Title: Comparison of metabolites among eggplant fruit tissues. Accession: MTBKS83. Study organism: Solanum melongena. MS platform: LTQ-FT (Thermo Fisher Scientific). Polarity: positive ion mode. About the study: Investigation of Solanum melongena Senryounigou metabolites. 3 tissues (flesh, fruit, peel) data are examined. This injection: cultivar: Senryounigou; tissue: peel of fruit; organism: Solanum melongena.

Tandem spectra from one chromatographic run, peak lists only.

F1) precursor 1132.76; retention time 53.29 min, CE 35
over 50% | 1101.42
up to 10% | 665.32 1102.30 1083.52 892.33 709.89 951.35 1043.41

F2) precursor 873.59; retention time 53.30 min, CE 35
over 50% | 593.35 533.38
10 to 50% | 594.37 534.37 592.34
up to 10% | 595.40 535.40 561.37 811.66

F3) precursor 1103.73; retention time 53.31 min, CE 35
over 50% | 665.34
10 to 50% | 666.38 1043.54 1044.55 647.41 1083.76 892.39 1084.81
up to 10% | 1045.60 648.46 485.44 607.31 667.41 486.55 834.25 893.44 339.32 859.46 745.46 504.40 608.36 514.34 1085.73 891.42 536.00 632.45 633.42 860.48 619.44 637.52 778.52 1077.82 746.44 537.04 311.44 988.60

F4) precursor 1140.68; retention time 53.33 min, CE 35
over 50% | 1081.67 1082.73
10 to 50% | 1121.72 1122.63 1083.72
up to 10% | 1123.64 1084.77 1010.62 1053.76 1124.62 1111.91 1011.59 1054.77 914.78 1112.80 1111.29 879.55 897.54 982.50

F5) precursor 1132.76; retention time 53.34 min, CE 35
over 50% | 1101.54
up to 10% | 1100.90 1043.29 1102.54 665.34 1043.98 1083.62 883.67

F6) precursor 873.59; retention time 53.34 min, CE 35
over 50% | 593.41 533.41
10 to 50% | 594.39 534.40 592.42
up to 10% | 595.42 535.41 561.29 519.37

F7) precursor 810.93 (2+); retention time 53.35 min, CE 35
over 50% | 736.71
10 to 50% | 679.83 680.57 737.60 1164.65 788.20 666.15 722.64 1165.58 1065.69 1221.61
up to 10% | 681.42 1066.58 789.11 793.10 1166.65 727.93 1222.68 667.26 793.99 994.40 780.62 308.27 534.11 723.53 657.29 658.38 995.64 795.49 290.28 682.53 626.64 439.35 709.62 673.10 791.82

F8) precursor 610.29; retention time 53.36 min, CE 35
over 50% | 397.28 448.26
10 to 50% | 398.28 449.28 577.35 195.07 436.34 365.29 236.26
up to 10% | 368.29 396.41 578.32 366.39 592.28 399.41 591.49 450.35 434.21 437.38 593.39 395.34 548.22 224.32 196.18 413.42 174.32 369.40 192.38 579.36 404.18 337.34 380.31 348.27 215.28 322.24 560.36

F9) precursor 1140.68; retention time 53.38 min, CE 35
over 50% | 1081.64 1082.66
10 to 50% | 1121.70 1122.71 1083.70
up to 10% | 1123.75 1084.77 1111.46 1010.60 1011.78 1053.76 914.54 879.68 1112.88 915.65 1054.88 801.82 1124.83 783.58 1114.01

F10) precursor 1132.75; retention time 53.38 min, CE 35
over 50% | 1101.63
up to 10% | 1083.80 892.50 1102.71 637.86 665.14 1043.57 745.30

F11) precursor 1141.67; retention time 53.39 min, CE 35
over 50% | 1081.72 1082.70
10 to 50% | 1121.70 1122.71 1083.67 1123.74
up to 10% | 1084.68 1011.59 1010.66 1012.80 1124.82 1054.82 1053.56 1111.72 1077.74 879.63 1055.78

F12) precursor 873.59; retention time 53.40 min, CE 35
over 50% | 593.39
10 to 50% | 533.36 594.38 534.39 592.33
up to 10% | 595.42 535.48 561.37

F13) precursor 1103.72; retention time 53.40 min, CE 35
over 50% | 665.36
10 to 50% | 666.41 1043.57 1083.72 485.44 1044.58 647.44 1084.69 892.53 486.53
up to 10% | 667.35 607.33 632.34 648.51 504.39 859.42 834.08 835.19 1045.70 891.52 1085.71 339.18 745.36 893.51 391.32 1074.00 649.43 970.68 894.48 989.61 487.39 514.45 633.43 357.46 1077.64 505.48

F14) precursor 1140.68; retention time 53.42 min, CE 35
over 50% | 1081.64 1082.69
10 to 50% | 1121.70 1083.76 1122.68 1123.74
up to 10% | 1010.54 1084.84 1124.72 1011.67 1053.52 1112.63 1111.75 1054.53 1093.78 915.46 1077.56 880.82

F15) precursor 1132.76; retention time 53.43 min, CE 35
over 50% | 1101.44
up to 10% | 1102.47 1043.58 1083.60 817.66

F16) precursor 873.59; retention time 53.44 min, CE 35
over 50% | 593.39 533.37
10 to 50% | 594.35 592.51 534.35
up to 10% | 595.38 535.45 561.44 596.53

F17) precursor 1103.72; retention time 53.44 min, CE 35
over 50% | 665.33 1043.48
10 to 50% | 666.32 647.40 1083.71 1044.60 1084.73 486.32 892.45 504.32 485.28
up to 10% | 667.49 891.73 607.42 632.36 834.33 339.39 1085.67 648.44 893.45 514.34 598.32 1045.57 745.52 391.33 859.49 835.32 357.32 536.36 649.43 535.30 637.54 746.63 712.53 989.64 487.30

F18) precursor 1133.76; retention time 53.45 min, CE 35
over 50% | 1101.43
10 to 50% | 1102.60
up to 10% | 1044.54 1043.44 1083.77 1084.75 665.32

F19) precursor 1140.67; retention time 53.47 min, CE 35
over 50% | 1081.72 1082.72
10 to 50% | 1121.72 1122.78 1083.67
up to 10% | 1123.88 1084.69 1010.68 1011.67 1053.71 1112.80 1111.87 1124.89 1012.79 915.66 1054.75 879.47 1055.80 964.56 1037.73

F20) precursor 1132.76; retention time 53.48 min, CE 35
over 50% | 1101.45
up to 10% | 665.41 1083.66 892.08 1102.63 859.86 1043.06 1043.66

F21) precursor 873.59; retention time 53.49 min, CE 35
over 50% | 593.27
10 to 50% | 533.33 594.40 534.41
up to 10% | 595.49 535.42 591.82 596.50 561.50

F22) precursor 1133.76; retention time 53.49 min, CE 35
over 50% | 1101.56
10 to 50% | 1102.60
up to 10% | 1043.42 1044.63 666.24 665.39 1084.17 1103.56 892.36

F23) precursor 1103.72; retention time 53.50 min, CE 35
over 50% | 665.34
10 to 50% | 666.36 1043.53 1044.57 647.25 1084.78 1083.65 485.37 892.43 607.43 486.38
up to 10% | 834.53 667.39 536.34 608.50 891.60 648.42 339.37 504.25 893.28 1045.57 632.31 988.54 833.69 649.53 598.45 1042.90 487.34 372.33 1077.78 1085.92 357.29 860.21 1073.66 835.32 861.47

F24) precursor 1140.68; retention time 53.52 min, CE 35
over 50% | 1081.64 1082.73
10 to 50% | 1121.67 1122.64 1083.80
up to 10% | 1123.65 1010.68 1084.77 1124.68 1053.64 1054.89 1011.77 1111.60 879.49 1112.95 914.74 1113.80 1055.90

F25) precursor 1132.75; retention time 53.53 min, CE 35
over 50% | 1101.52
up to 10% | 665.29 1083.53 1043.58 1102.60

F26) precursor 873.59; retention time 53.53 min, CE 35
over 50% | 593.37 533.35
10 to 50% | 594.39 534.37 592.34
up to 10% | 595.43 535.32 561.55 596.39

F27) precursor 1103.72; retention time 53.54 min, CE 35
over 50% | 665.37
10 to 50% | 1043.50 666.30 647.39 1083.60 1084.76 1044.60 607.43 892.49 485.44 486.38 648.46
up to 10% | 834.29 893.58 667.40 339.20 632.36 504.34 835.37 859.29 746.49 745.34 608.41 875.58 1045.61 1046.60 860.34 1077.55 894.57 391.29 1085.88 668.48 619.58 988.53 487.46 948.65

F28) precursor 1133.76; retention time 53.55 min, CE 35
over 50% | 1101.53 1102.60
up to 10% | 1043.75 1044.61 665.59 1083.58 1084.95

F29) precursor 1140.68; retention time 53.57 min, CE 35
over 50% | 1081.71 1082.71
10 to 50% | 1121.71 1083.68 1122.74 1123.71
up to 10% | 1084.70 1010.68 1053.72 1054.57 1011.55 1111.56 1124.76 915.62 879.42 1055.64 914.60 783.43

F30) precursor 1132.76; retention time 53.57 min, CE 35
over 50% | 1101.44
up to 10% | 1102.47 892.52 665.26 1083.82 1043.42
